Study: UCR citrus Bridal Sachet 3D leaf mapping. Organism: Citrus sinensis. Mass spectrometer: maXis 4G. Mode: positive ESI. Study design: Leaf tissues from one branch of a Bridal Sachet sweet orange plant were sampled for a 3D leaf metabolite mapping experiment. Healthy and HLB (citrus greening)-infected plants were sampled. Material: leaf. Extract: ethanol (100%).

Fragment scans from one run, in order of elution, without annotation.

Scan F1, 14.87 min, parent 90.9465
79.0189  179;
87.0036  999;
87.1018  167;
88.0218  441;
90.9477  167

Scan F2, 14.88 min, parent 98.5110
77.9985  77;
86.0058  67;
87.0032  900;
95.0117  40;
96.0087  999;
97.0088  36

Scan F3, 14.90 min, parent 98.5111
77.9985  110;
86.0077  30;
87.0037  999;
90.9470  45;
96.0078  999;
97.0089  85

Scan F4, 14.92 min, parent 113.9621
90.9465  999;
91.0007  33;
91.9474  35;
100.9422  164;
108.9575  257;
113.9623  859

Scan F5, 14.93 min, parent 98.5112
77.9953  38;
87.0035  874;
90.9475  59;
96.0083  999;
97.0086  49

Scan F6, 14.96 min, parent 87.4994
77.9916  999;
78.9975  724;
83.9961  799

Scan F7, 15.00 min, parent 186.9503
90.9324  57;
105.9319  96;
107.9549  70;
108.9571  124;
116.9695  67;
117.9346  83;
117.9783  121;
121.9519  57;
123.9494  73;
126.9602  77;
128.9492  265;
130.9651  105;
131.9769  93;
135.9446  70;
136.9491  175;
143.9599  73;
145.9233  150;
146.9572  169;
148.9670  93;
153.9535  182;
161.9653  198;
163.9404  999;
164.9347  67;
171.9641  64;
179.9674  99;
181.9494  625;
181.9751  64;
183.9549  64

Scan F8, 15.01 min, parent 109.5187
77.9982  111;
87.0043  999;
88.0051  87;
88.9523  70;
90.9457  161;
95.0140  101;
96.0054  201;
97.9492  57;
99.9483  184;
100.9414  74
